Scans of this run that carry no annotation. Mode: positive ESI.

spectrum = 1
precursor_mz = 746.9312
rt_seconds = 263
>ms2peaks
126.021; 0.14,
208.063; 0.06,
337.249; 0.12,
355.262; 0.09,
462.266; 0.23,
480.277; 1.00,
481.282; 0.29,
482.281; 0.11,
498.285; 0.28,
499.290; 0.08

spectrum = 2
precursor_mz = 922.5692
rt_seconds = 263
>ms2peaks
126.021; 0.13,
208.066; 0.08,
337.252; 0.19,
355.260; 0.10,
371.261; 0.10,
462.268; 0.45,
480.277; 1.00,
481.280; 0.28,
482.278; 0.11,
498.286; 0.26

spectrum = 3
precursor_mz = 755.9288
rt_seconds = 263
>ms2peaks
126.022; 0.19,
208.061; 0.20,
337.253; 0.35,
371.257; 0.18,
462.268; 0.76,
463.269; 0.34,
480.274; 1.00,
481.280; 0.39,
498.290; 0.44,
520.266; 0.30

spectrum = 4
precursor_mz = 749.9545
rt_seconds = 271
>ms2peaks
464.281; 1.00,
465.285; 0.30,
466.282; 0.09,
482.293; 0.13

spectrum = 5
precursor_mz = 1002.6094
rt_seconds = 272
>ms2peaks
464.282; 1.00,
465.285; 0.32,
466.284; 0.10,
482.292; 0.15,
483.296; 0.05

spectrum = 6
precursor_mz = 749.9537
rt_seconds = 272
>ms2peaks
464.281; 1.00,
465.285; 0.30,
466.284; 0.09,
482.292; 0.13,
483.296; 0.04

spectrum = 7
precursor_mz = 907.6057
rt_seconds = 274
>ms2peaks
337.252; 0.22,
354.278; 1.00,
355.280; 0.24,
372.289; 0.36,
373.293; 0.09,
390.301; 0.06,
408.309; 0.40,
409.313; 0.12,
464.281; 0.55,
465.284; 0.18

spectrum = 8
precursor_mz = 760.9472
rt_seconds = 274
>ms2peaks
464.282; 1.00,
465.284; 0.33,
466.284; 0.10,
482.288; 0.14,
486.262; 0.23,
487.267; 0.08,
504.276; 0.31,
505.278; 0.09,
522.286; 0.59,
523.290; 0.19

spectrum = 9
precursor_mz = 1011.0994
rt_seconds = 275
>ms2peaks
464.281; 1.00,
465.284; 0.29,
466.278; 0.09,
482.294; 0.42,
483.295; 0.14,
500.303; 0.20,
522.285; 0.92,
523.290; 0.29,
524.285; 0.10,
999.609; 0.09

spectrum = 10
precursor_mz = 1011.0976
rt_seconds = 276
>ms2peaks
464.282; 0.99,
465.286; 0.33,
466.278; 0.09,
482.293; 0.49,
483.297; 0.14,
500.305; 0.18,
504.272; 0.10,
516.298; 0.09,
522.287; 1.00,
523.290; 0.26

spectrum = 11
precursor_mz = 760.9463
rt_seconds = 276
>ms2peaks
464.282; 1.00,
465.285; 0.29,
466.279; 0.08,
482.295; 0.16,
486.267; 0.23,
487.269; 0.09,
504.273; 0.29,
505.278; 0.10,
522.286; 0.63,
523.286; 0.18

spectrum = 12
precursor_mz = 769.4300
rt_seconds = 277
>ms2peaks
464.282; 1.00,
465.282; 0.35,
466.283; 0.08,
482.289; 0.09,
486.266; 0.09,
502.236; 0.05,
504.270; 0.12,
522.286; 0.22,
523.292; 0.06

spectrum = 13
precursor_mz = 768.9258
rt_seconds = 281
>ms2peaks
417.325; 0.04,
464.282; 1.00,
465.286; 0.29,
466.278; 0.13,
482.295; 0.12,
483.297; 0.04,
486.263; 0.04,
504.273; 0.08,
522.287; 0.21,
523.288; 0.06

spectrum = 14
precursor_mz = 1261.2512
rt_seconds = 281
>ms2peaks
464.281; 1.00,
465.290; 0.22,
482.292; 0.66,
483.295; 0.19,
500.305; 0.36,
522.282; 0.64,
999.604; 0.44,
1000.615; 0.30,
1021.573; 0.30,
1022.600; 0.19

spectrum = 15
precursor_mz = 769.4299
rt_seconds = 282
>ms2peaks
208.060; 0.04,
464.281; 1.00,
465.286; 0.35,
466.279; 0.09,
482.294; 0.15,
486.265; 0.11,
504.278; 0.11,
522.287; 0.27,
523.287; 0.11,
544.265; 0.05

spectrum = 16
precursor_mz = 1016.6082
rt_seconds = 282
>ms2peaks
462.261; 0.16,
464.281; 1.00,
465.287; 0.33,
466.281; 0.07,
482.293; 0.24,
486.262; 0.07,
500.304; 0.08,
504.275; 0.14,
522.286; 0.39,
523.283; 0.09

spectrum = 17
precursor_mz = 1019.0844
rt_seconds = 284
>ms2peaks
462.265; 0.24,
464.283; 1.00,
465.284; 0.33,
466.286; 0.09,
482.293; 0.20,
486.261; 0.20,
504.277; 0.33,
505.274; 0.08,
522.284; 0.96,
523.283; 0.15

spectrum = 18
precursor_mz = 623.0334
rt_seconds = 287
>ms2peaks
331.953; 0.13,
393.968; 0.24,
413.978; 0.14,
415.971; 0.14,
455.987; 0.21,
475.997; 0.18,
477.989; 0.37,
540.005; 1.00,
558.017; 0.36,
623.032; 0.86

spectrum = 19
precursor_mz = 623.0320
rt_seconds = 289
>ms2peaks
393.971; 0.24,
413.981; 0.17,
415.975; 0.18,
455.984; 0.19,
475.992; 0.26,
477.990; 0.38,
540.006; 1.00,
541.010; 0.12,
558.016; 0.33,
623.034; 0.99

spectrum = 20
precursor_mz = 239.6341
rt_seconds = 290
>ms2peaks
105.066; 0.10,
107.084; 0.10,
108.011; 0.12,
109.102; 0.11,
126.022; 1.00,
133.099; 0.34,
173.097; 0.16,
175.107; 0.16,
189.164; 0.10,
199.147; 0.12

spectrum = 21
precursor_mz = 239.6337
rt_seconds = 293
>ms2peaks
107.088; 0.11,
108.011; 0.36,
126.021; 1.00,
133.100; 0.36,
145.100; 0.15,
147.114; 0.15,
157.100; 0.12,
161.098; 0.15,
163.109; 0.12,
189.165; 0.14

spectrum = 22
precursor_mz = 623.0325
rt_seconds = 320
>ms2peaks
331.952; 0.14,
393.968; 0.29,
413.977; 0.13,
415.971; 0.17,
455.990; 0.23,
475.996; 0.25,
477.987; 0.34,
540.007; 1.00,
558.016; 0.38,
623.032; 0.96

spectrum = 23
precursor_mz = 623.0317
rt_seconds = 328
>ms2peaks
393.970; 0.26,
413.972; 0.12,
415.964; 0.14,
455.987; 0.19,
475.993; 0.25,
477.990; 0.39,
540.006; 1.00,
541.005; 0.12,
558.015; 0.34,
623.031; 0.91

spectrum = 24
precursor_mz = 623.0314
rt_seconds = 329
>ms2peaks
331.954; 0.16,
393.968; 0.27,
413.977; 0.18,
415.973; 0.19,
455.985; 0.22,
475.994; 0.31,
477.989; 0.43,
540.004; 1.00,
558.019; 0.35,
623.032; 0.91

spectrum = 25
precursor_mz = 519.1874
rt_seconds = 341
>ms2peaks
126.021; 0.21,
148.003; 0.22,
184.071; 1.00,
228.098; 0.48,
238.122; 0.20,
250.084; 0.55,
282.075; 0.33,
292.094; 0.45,
293.101; 0.18,
519.183; 0.15

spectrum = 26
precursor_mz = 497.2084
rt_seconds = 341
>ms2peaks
105.032; 0.58,
117.069; 0.41,
184.071; 0.23,
201.163; 0.19,
224.108; 0.32,
227.116; 0.34,
228.103; 1.00,
238.122; 0.82,
339.263; 0.16,
464.274; 0.20

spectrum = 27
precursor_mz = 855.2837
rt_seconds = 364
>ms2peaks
238.119; 0.10,
260.103; 0.18,
292.093; 1.00,
293.098; 0.19,
529.208; 0.82,
530.214; 0.33,
531.215; 0.07

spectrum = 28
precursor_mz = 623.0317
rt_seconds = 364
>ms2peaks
331.955; 0.16,
393.967; 0.23,
413.977; 0.20,
415.969; 0.15,
455.984; 0.20,
475.997; 0.24,
477.989; 0.39,
540.005; 1.00,
558.019; 0.31,
623.033; 0.93

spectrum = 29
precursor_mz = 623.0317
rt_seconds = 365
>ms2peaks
393.971; 0.31,
413.976; 0.19,
415.971; 0.11,
455.984; 0.20,
475.991; 0.19,
477.987; 0.42,
540.006; 1.00,
541.012; 0.15,
558.018; 0.39,
623.033; 0.99

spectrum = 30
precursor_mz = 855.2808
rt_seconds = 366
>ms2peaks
238.120; 0.04,
260.103; 0.16,
292.093; 1.00,
293.091; 0.14,
529.210; 0.81,
530.205; 0.23,
531.213; 0.07

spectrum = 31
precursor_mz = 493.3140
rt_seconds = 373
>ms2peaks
104.108; 0.06,
121.070; 0.02,
127.034; 0.02,
155.069; 0.03,
171.064; 0.02,
172.060; 0.02,
184.075; 0.19,
206.157; 0.02,
243.118; 0.03,
493.313; 1.00

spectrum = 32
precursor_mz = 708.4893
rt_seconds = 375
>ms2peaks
121.065; 0.22,
133.085; 0.50,
147.081; 0.22,
165.091; 0.29,
177.111; 0.22,
184.074; 0.69,
233.192; 0.82,
259.211; 0.24,
277.217; 1.00,
278.215; 0.20

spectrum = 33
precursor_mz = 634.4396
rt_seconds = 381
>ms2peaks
121.066; 0.25,
133.085; 0.55,
147.079; 0.23,
165.092; 0.20,
177.113; 0.31,
209.119; 0.16,
247.204; 1.00,
248.210; 0.17,
291.229; 0.74,
292.235; 0.13

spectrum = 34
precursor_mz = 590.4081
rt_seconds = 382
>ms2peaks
133.085; 0.92,
165.090; 0.42,
177.112; 0.67,
209.117; 0.23,
221.138; 0.21,
247.206; 0.93,
291.229; 1.00,
292.233; 0.27,
447.256; 0.26,
573.398; 0.28

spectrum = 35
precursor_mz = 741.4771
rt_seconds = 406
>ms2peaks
95.086; 0.03,
135.079; 0.02,
177.111; 0.02,
184.074; 0.06,
239.238; 0.03,
313.269; 0.04,
329.214; 0.02,
599.501; 0.06,
600.518; 0.03,
741.474; 1.00

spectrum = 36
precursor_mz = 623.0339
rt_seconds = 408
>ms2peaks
331.951; 0.11,
393.973; 0.25,
415.968; 0.15,
455.986; 0.24,
475.997; 0.22,
477.988; 0.43,
540.005; 0.98,
541.011; 0.14,
558.017; 0.33,
623.034; 1.00

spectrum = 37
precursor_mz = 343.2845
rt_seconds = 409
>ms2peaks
95.084; 0.05,
184.071; 1.00,
185.074; 0.05,
264.265; 0.30,
265.271; 0.13,
283.234; 0.05,
284.292; 0.05,
327.040; 0.06,
327.078; 0.33,
341.222; 0.07

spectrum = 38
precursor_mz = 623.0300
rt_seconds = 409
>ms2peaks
331.956; 0.15,
393.968; 0.29,
413.976; 0.17,
415.971; 0.16,
455.986; 0.18,
475.990; 0.25,
477.989; 0.33,
540.004; 1.00,
558.012; 0.27,
623.033; 0.90

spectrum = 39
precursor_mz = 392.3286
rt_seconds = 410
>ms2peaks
132.085; 0.04,
133.103; 0.05,
155.086; 0.08,
172.110; 0.34,
173.119; 0.13,
174.129; 0.11,
252.175; 0.07,
267.197; 0.05,
268.202; 0.04,
392.330; 1.00

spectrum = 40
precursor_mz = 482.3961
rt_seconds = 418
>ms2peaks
157.072; 0.02,
175.086; 0.03,
180.107; 0.03,
184.075; 0.03,
194.117; 0.03,
203.078; 0.02,
206.114; 0.04,
208.130; 0.05,
480.383; 0.05,
482.399; 1.00

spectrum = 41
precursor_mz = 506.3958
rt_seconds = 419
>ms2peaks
105.032; 0.10,
117.073; 0.06,
127.038; 0.05,
184.070; 0.08,
238.120; 0.29,
366.235; 0.09,
367.256; 0.15,
381.269; 0.10,
504.385; 0.19,
506.396; 1.00

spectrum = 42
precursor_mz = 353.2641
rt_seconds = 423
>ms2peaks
124.999; 0.26,
184.072; 1.00,
185.080; 0.08,
256.266; 0.05,
264.267; 0.68,
265.265; 0.09,
353.264; 0.12

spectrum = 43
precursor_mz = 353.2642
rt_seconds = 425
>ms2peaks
124.999; 0.08,
184.073; 1.00,
185.069; 0.07,
264.268; 0.48,
265.271; 0.14,
331.216; 0.06,
353.260; 0.18

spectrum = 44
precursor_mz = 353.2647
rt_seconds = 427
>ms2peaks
125.000; 0.17,
184.072; 1.00,
185.076; 0.11,
264.268; 0.62,
265.272; 0.13,
353.265; 0.05

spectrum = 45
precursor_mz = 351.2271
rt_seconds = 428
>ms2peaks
124.998; 0.11,
184.072; 1.00,
256.272; 0.04,
264.267; 0.32,
265.268; 0.10,
349.211; 0.08

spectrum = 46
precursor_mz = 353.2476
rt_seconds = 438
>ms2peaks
125.000; 0.17,
184.072; 1.00,
185.072; 0.07,
264.213; 0.05,
264.267; 0.63,
265.228; 0.05,
265.270; 0.15

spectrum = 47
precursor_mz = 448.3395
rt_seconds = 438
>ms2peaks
119.044; 0.08,
120.084; 0.07,
123.041; 0.21,
136.075; 1.00,
137.079; 0.08,
147.028; 0.05,
165.054; 0.71,
175.121; 0.06,
182.084; 0.25,
431.294; 0.06

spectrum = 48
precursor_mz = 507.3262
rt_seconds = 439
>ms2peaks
104.106; 0.07,
105.036; 0.07,
177.122; 0.04,
184.064; 0.06,
238.122; 0.20,
247.149; 0.04,
265.272; 0.05,
320.231; 0.04,
505.362; 0.04,
507.329; 1.00

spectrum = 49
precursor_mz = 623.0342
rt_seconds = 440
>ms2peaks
331.953; 0.13,
393.969; 0.26,
413.975; 0.18,
415.971; 0.12,
455.989; 0.24,
475.992; 0.21,
477.992; 0.36,
540.004; 1.00,
558.019; 0.30,
623.029; 0.88

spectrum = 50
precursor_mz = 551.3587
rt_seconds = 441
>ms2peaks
120.073; 0.04,
127.038; 0.04,
184.075; 0.07,
243.123; 0.03,
271.155; 0.04,
317.210; 0.04,
509.279; 0.03,
549.329; 0.04,
549.378; 0.05,
551.351; 1.00

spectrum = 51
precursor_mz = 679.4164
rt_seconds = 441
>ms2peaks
107.063; 0.03,
119.088; 0.03,
184.069; 0.09,
209.124; 0.03,
291.178; 0.03,
337.247; 0.03,
349.196; 0.03,
375.229; 0.05,
376.235; 0.04,
679.425; 1.00

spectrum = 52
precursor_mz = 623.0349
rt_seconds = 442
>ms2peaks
331.947; 0.14,
351.958; 0.14,
393.967; 0.20,
415.972; 0.14,
455.987; 0.18,
475.987; 0.18,
477.989; 0.38,
540.006; 0.88,
558.018; 0.39,
623.032; 1.00

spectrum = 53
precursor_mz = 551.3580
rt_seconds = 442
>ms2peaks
121.097; 0.04,
197.073; 0.04,
351.226; 0.04,
351.255; 0.04,
361.209; 0.04,
400.215; 0.05,
415.250; 0.06,
493.265; 0.04,
549.360; 0.04,
551.353; 1.00

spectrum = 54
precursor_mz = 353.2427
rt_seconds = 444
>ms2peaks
95.087; 0.04,
124.999; 0.22,
144.079; 0.05,
184.071; 1.00,
185.078; 0.14,
193.022; 0.04,
264.266; 0.51,
265.267; 0.12,
316.241; 0.05,
351.235; 0.06

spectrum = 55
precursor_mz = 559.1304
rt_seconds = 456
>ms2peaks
149.061; 0.04,
223.063; 0.05,
225.039; 0.06,
227.040; 0.04,
299.060; 0.04,
300.057; 0.03,
301.061; 0.05,
302.052; 0.04,
357.071; 0.05,
559.131; 1.00

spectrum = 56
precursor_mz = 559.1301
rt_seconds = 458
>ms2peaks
223.067; 0.05,
225.034; 0.06,
226.038; 0.07,
285.007; 0.03,
287.009; 0.07,
299.055; 0.05,
300.067; 0.06,
301.059; 0.07,
357.069; 0.04,
559.128; 1.00

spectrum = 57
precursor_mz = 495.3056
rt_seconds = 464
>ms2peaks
140.066; 0.08,
141.070; 0.06,
158.072; 0.06,
345.375; 0.06,
355.224; 0.40,
356.222; 0.10,
394.361; 0.06,
478.344; 0.06,
495.303; 1.00

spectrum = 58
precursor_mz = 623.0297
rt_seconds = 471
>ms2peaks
331.952; 0.22,
393.969; 0.24,
413.977; 0.16,
415.970; 0.13,
455.982; 0.21,
475.997; 0.19,
477.989; 0.33,
540.005; 0.98,
558.016; 0.37,
623.032; 1.00

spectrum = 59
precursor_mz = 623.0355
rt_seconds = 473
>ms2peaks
351.962; 0.14,
393.972; 0.20,
413.975; 0.22,
415.978; 0.17,
455.987; 0.15,
475.993; 0.22,
477.987; 0.30,
540.006; 0.96,
558.019; 0.37,
623.032; 1.00

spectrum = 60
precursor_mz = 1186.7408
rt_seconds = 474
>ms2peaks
264.267; 0.48,
265.272; 0.09,
282.276; 0.10,
502.505; 0.11,
503.499; 0.07,
520.508; 1.00,
521.512; 0.37,
522.516; 0.14,
538.519; 0.05,
844.619; 0.06

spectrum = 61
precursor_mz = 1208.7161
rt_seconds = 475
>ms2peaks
184.073; 0.07,
601.307; 0.05,
633.442; 0.05,
725.560; 0.08,
726.141; 0.05,
782.554; 0.07,
1208.715; 1.00

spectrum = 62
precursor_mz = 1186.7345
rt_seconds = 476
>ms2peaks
264.266; 0.53,
265.272; 0.11,
282.280; 0.09,
502.494; 0.14,
503.503; 0.07,
520.506; 1.00,
521.511; 0.32,
522.512; 0.09,
682.561; 0.05,
844.611; 0.07

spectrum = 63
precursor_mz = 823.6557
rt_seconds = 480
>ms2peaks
146.982; 0.06,
184.073; 0.42,
367.313; 0.05,
423.320; 1.00,
424.326; 0.26,
425.330; 0.06,
441.333; 0.30,
442.329; 0.10,
464.337; 0.06,
763.553; 0.07

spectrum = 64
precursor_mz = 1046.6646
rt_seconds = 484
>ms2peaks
329.240; 0.08,
465.221; 0.05,
556.515; 0.06,
782.542; 0.05,
1046.667; 1.00

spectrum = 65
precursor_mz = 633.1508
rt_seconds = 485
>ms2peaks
223.061; 0.04,
224.054; 0.03,
225.062; 0.03,
286.988; 0.03,
299.063; 0.04,
329.237; 0.04,
356.066; 0.02,
357.067; 0.06,
361.025; 0.03,
633.150; 1.00

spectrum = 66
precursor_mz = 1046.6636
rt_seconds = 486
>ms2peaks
184.076; 0.10,
566.162; 0.05,
615.456; 0.05,
616.488; 0.05,
637.455; 0.05,
756.524; 0.05,
766.575; 0.05,
885.624; 0.06,
1046.673; 1.00

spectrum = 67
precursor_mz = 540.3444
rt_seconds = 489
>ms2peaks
200.949; 0.07,
238.121; 0.63,
239.126; 0.11,
256.246; 0.08,
260.102; 0.73,
261.107; 0.11,
265.266; 0.06,
284.293; 0.10,
413.244; 0.06,
540.345; 1.00

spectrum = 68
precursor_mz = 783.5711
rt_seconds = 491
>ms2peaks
146.981; 0.24,
184.074; 1.00,
185.078; 0.05,
393.297; 0.19,
394.302; 0.07,
413.268; 0.13,
414.271; 0.06,
599.497; 0.08,
723.493; 0.07,
724.494; 0.05

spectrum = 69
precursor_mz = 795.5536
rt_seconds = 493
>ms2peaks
146.980; 0.11,
184.016; 0.07,
184.071; 0.98,
185.072; 0.06,
191.999; 0.05,
200.953; 0.06,
359.205; 0.07,
613.488; 0.07,
651.539; 0.06,
795.559; 1.00

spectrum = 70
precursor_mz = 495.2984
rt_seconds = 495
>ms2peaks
161.128; 0.05,
226.254; 0.09,
226.951; 0.06,
243.844; 0.06,
254.278; 0.11,
255.293; 0.05,
268.298; 0.08,
269.292; 0.07,
417.327; 0.05,
495.294; 1.00

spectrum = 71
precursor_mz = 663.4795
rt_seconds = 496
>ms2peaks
184.884; 0.03,
285.228; 0.02,
287.154; 0.03,
327.075; 0.02,
357.198; 0.03,
359.221; 0.03,
360.234; 0.02,
360.282; 0.02,
661.457; 0.02,
663.478; 1.00

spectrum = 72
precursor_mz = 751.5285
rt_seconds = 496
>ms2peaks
135.001; 0.06,
146.984; 0.06,
164.005; 0.06,
184.072; 0.83,
280.247; 0.06,
301.135; 0.10,
313.258; 0.05,
413.269; 1.00,
414.265; 0.31,
415.273; 0.12

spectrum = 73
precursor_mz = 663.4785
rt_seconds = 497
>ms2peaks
200.960; 0.03,
335.214; 0.02,
359.214; 0.03,
363.262; 0.02,
426.291; 0.03,
427.300; 0.02,
660.490; 0.02,
661.449; 0.02,
661.572; 0.03,
663.480; 1.00

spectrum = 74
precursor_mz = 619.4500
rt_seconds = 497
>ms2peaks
351.965; 0.05,
393.962; 0.09,
413.977; 0.10,
455.989; 0.05,
457.990; 0.06,
475.983; 0.09,
477.989; 0.21,
540.009; 0.34,
558.014; 0.15,
619.453; 1.00

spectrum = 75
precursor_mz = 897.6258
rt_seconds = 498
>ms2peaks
146.955; 0.02,
146.981; 0.04,
184.068; 0.04,
185.076; 0.02,
216.941; 0.02,
221.124; 0.02,
227.125; 0.02,
536.253; 0.02,
666.489; 0.02,
897.625; 1.00

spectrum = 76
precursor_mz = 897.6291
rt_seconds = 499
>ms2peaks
146.975; 0.02,
209.132; 0.02,
216.926; 0.02,
226.953; 0.03,
305.986; 0.02,
354.892; 0.02,
599.505; 0.02,
645.481; 0.02,
769.485; 0.01,
897.626; 1.00

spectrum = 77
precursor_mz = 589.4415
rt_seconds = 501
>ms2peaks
111.042; 0.02,
171.062; 0.04,
188.067; 0.04,
199.092; 0.02,
335.218; 0.03,
337.160; 0.03,
587.408; 0.02,
587.447; 0.02,
587.539; 0.02,
589.443; 1.00

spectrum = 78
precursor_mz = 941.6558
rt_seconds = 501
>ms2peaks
162.056; 0.03,
184.070; 0.03,
200.941; 0.03,
226.959; 0.04,
244.973; 0.03,
309.164; 0.03,
464.266; 0.02,
465.298; 0.02,
809.560; 0.03,
941.656; 1.00

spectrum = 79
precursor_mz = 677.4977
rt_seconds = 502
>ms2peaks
127.037; 0.01,
184.073; 0.03,
200.951; 0.02,
215.088; 0.01,
271.156; 0.01,
677.496; 1.00

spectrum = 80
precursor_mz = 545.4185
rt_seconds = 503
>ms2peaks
127.034; 0.02,
135.000; 0.02,
155.071; 0.01,
252.871; 0.02,
293.125; 0.02,
334.174; 0.01,
419.260; 0.03,
420.265; 0.01,
543.387; 0.02,
545.416; 1.00

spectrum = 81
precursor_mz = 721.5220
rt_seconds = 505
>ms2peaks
184.071; 0.04,
721.521; 1.00

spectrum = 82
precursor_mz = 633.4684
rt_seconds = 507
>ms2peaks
127.036; 0.01,
155.066; 0.01,
171.063; 0.01,
243.118; 0.01,
507.325; 0.01,
633.467; 1.00

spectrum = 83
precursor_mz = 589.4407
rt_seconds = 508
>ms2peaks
111.042; 0.01,
127.034; 0.01,
171.061; 0.01,
188.067; 0.02,
199.092; 0.01,
215.090; 0.01,
337.162; 0.01,
463.303; 0.02,
464.298; 0.01,
589.440; 1.00

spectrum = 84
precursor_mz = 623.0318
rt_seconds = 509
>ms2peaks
331.955; 0.15,
393.974; 0.26,
413.983; 0.22,
455.975; 0.21,
475.987; 0.19,
477.983; 0.28,
540.007; 1.00,
541.006; 0.17,
558.016; 0.34,
623.030; 0.92

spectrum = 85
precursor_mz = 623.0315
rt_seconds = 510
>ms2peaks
393.965; 0.32,
413.970; 0.17,
415.970; 0.21,
455.980; 0.26,
475.991; 0.25,
477.992; 0.56,
540.006; 1.00,
541.007; 0.19,
558.016; 0.45,
623.028; 0.79

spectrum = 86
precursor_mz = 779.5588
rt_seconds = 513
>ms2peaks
146.979; 0.08,
184.072; 1.00,
577.517; 0.06,
598.551; 0.05,
599.498; 0.08,
722.540; 0.05,
723.489; 0.10,
779.561; 0.60

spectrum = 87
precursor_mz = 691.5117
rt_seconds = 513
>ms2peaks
133.065; 0.01,
184.071; 0.11,
216.930; 0.01,
218.092; 0.01,
226.944; 0.03,
387.259; 0.01,
689.456; 0.02,
689.495; 0.02,
689.555; 0.01,
691.511; 1.00

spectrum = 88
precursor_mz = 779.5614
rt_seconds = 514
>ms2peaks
146.979; 0.16,
184.072; 1.00,
185.077; 0.06,
598.560; 0.05,
723.484; 0.08,
779.565; 0.85

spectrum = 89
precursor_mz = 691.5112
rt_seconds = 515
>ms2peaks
163.115; 0.01,
184.040; 0.01,
184.070; 0.06,
216.905; 0.01,
226.953; 0.01,
417.393; 0.01,
621.448; 0.01,
622.443; 0.01,
689.476; 0.01,
691.513; 1.00

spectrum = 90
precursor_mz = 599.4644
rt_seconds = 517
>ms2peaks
200.948; 0.08,
312.305; 0.04,
319.187; 0.07,
319.221; 0.25,
320.222; 0.05,
340.351; 0.05,
596.371; 0.04,
596.600; 0.05,
597.332; 0.04,
599.465; 1.00

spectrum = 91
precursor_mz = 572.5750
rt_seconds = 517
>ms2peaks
171.119; 0.01,
184.875; 0.01,
200.946; 0.02,
266.261; 0.01,
312.332; 0.01,
318.153; 0.01,
319.055; 0.01,
528.551; 0.02,
570.560; 0.02,
572.573; 1.00

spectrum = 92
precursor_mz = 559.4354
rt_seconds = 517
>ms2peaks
95.082; 0.04,
127.040; 0.04,
135.118; 0.03,
171.060; 0.04,
184.889; 0.04,
195.134; 0.03,
226.951; 0.04,
240.915; 0.03,
279.231; 0.04,
559.432; 1.00

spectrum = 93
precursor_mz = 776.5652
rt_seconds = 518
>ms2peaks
184.072; 0.10,
185.061; 0.01,
200.949; 0.01,
346.271; 0.01,
347.278; 0.01,
441.298; 0.01,
496.306; 0.01,
497.343; 0.01,
774.633; 0.01,
776.566; 1.00

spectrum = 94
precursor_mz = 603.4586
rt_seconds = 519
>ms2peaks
121.101; 0.02,
171.064; 0.02,
184.061; 0.02,
184.894; 0.02,
217.161; 0.03,
600.471; 0.06,
601.197; 0.02,
601.470; 0.03,
601.600; 0.02,
603.460; 1.00

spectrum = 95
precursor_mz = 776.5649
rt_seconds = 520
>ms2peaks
184.074; 0.07,
203.053; 0.01,
346.270; 0.01,
496.317; 0.01,
524.327; 0.01,
596.508; 0.01,
758.560; 0.01,
776.565; 1.00

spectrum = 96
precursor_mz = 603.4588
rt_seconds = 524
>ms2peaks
127.037; 0.06,
135.074; 0.04,
264.273; 0.04,
319.218; 0.04,
321.242; 0.07,
436.832; 0.04,
532.367; 0.04,
601.177; 0.04,
601.460; 0.09,
603.454; 1.00

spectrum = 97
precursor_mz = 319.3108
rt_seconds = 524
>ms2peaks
96.056; 0.06,
109.072; 0.26,
110.068; 0.06,
122.083; 0.05,
135.102; 0.06,
184.886; 0.18,
185.871; 0.05,
319.313; 1.00

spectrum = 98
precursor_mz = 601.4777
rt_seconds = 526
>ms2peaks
158.965; 0.05,
200.948; 0.09,
215.097; 0.05,
226.947; 0.07,
303.227; 0.08,
321.246; 0.22,
322.239; 0.13,
598.618; 0.05,
599.461; 0.11,
601.484; 1.00

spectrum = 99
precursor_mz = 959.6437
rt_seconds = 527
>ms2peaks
158.964; 0.06,
177.108; 0.07,
200.953; 0.06,
208.928; 0.07,
226.957; 0.13,
258.881; 0.06,
270.987; 0.06,
623.503; 0.06,
698.462; 0.06,
959.656; 1.00

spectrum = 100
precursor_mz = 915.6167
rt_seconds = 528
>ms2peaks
200.954; 0.12,
216.926; 0.14,
346.798; 0.08,
469.295; 0.08,
469.335; 0.11,
776.501; 0.07,
776.581; 0.08,
777.584; 0.11,
912.621; 0.11,
915.619; 1.00

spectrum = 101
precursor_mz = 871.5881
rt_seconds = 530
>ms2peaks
158.966; 0.09,
184.077; 0.07,
200.952; 0.03,
226.954; 0.07,
745.463; 0.05,
804.552; 0.04,
805.550; 0.04,
812.521; 0.05,
869.588; 0.04,
871.586; 1.00

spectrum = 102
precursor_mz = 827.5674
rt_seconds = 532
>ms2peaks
146.978; 0.06,
184.073; 0.27,
226.952; 0.11,
385.301; 0.05,
488.876; 0.04,
623.461; 0.07,
764.595; 0.04,
824.507; 0.05,
825.636; 0.06,
827.561; 1.00

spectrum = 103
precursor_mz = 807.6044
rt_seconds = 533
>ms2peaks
184.072; 0.07,
415.294; 1.00,
416.300; 0.32,
433.305; 0.35,
434.309; 0.11,
456.322; 0.06

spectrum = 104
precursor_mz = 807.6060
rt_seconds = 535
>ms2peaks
146.982; 0.08,
184.073; 0.37,
226.954; 0.05,
415.230; 0.13,
415.293; 1.00,
416.300; 0.35,
433.306; 0.36,
434.310; 0.09,
456.323; 0.11,
621.486; 0.05

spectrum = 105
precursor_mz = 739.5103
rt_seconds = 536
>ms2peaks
158.966; 0.08,
167.060; 0.11,
184.074; 0.08,
226.958; 0.11,
239.095; 0.11,
270.967; 0.12,
299.055; 0.09,
341.203; 0.08,
736.544; 0.09,
739.516; 1.00

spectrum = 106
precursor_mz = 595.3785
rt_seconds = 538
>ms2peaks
101.061; 0.07,
158.963; 0.10,
200.949; 0.07,
216.924; 0.06,
226.938; 0.10,
244.838; 0.07,
252.874; 0.16,
340.327; 0.06,
528.271; 0.06,
595.385; 1.00

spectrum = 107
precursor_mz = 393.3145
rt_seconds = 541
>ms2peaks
157.102; 0.27,
183.114; 0.35,
195.113; 0.21,
211.150; 0.32,
214.136; 0.24,
215.141; 0.26,
241.160; 0.20,
268.182; 1.00,
269.177; 0.28,
393.313; 0.40

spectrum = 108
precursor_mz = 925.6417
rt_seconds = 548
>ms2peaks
135.004; 0.05,
200.946; 0.06,
226.932; 0.07,
226.955; 0.12,
352.901; 0.05,
382.838; 0.05,
420.889; 0.05,
922.659; 0.05,
923.632; 0.05,
925.633; 1.00

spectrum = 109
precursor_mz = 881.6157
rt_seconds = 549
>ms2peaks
134.996; 0.03,
146.990; 0.03,
184.077; 0.04,
216.918; 0.03,
226.949; 0.11,
232.910; 0.04,
544.249; 0.04,
812.521; 0.07,
879.609; 0.03,
881.615; 1.00

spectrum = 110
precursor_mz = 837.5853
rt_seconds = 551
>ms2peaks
184.074; 0.04,
226.920; 0.03,
226.950; 0.06,
319.228; 0.04,
429.309; 0.03,
556.317; 0.03,
599.419; 0.04,
614.520; 0.03,
699.513; 0.04,
837.587; 1.00

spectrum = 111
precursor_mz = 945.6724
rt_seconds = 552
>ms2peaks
148.006; 0.06,
170.982; 0.05,
226.944; 0.06,
358.969; 0.04,
377.249; 0.06,
625.513; 0.07,
812.496; 0.05,
942.675; 0.05,
943.718; 0.06,
945.670; 1.00

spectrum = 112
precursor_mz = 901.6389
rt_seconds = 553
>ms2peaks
158.972; 0.03,
226.953; 0.12,
233.938; 0.03,
270.977; 0.04,
362.932; 0.03,
589.101; 0.03,
593.454; 0.03,
831.504; 0.03,
899.622; 0.04,
901.640; 1.00

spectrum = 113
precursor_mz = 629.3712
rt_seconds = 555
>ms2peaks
135.003; 0.04,
158.963; 0.03,
218.931; 0.03,
226.952; 0.08,
317.169; 0.10,
325.201; 0.03,
349.215; 0.04,
351.206; 0.02,
627.445; 0.03,
629.373; 1.00

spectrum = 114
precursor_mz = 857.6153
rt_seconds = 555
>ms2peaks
855.207; 1.00,
857.611; 0.34

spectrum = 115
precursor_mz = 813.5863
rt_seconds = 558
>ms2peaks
184.072; 0.10,
226.956; 0.05,
299.035; 0.04,
336.929; 0.04,
743.569; 0.03,
810.510; 0.04,
810.658; 0.08,
811.664; 0.03,
811.702; 0.03,
813.587; 1.00

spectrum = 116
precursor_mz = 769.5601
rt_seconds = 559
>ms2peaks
158.964; 0.06,
184.073; 0.03,
226.949; 0.09,
267.259; 0.02,
439.315; 0.02,
560.502; 0.03,
561.514; 0.04,
627.524; 0.02,
766.574; 0.03,
769.560; 1.00

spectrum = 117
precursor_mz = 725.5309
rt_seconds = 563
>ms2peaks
158.961; 0.06,
216.921; 0.09,
226.953; 0.05,
560.503; 0.21,
561.490; 0.04,
586.528; 0.11,
685.407; 0.10,
686.439; 0.06,
722.512; 0.05,
725.529; 1.00

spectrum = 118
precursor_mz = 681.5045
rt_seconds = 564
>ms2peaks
133.087; 0.03,
299.017; 0.03,
595.392; 0.04,
678.521; 0.03,
681.506; 1.00

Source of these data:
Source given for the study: animalia
Instrument: maXis
Preparation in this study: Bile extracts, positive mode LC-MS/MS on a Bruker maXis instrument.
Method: positive mode LC-MS/MS, maXis
Material: bile
Dataset: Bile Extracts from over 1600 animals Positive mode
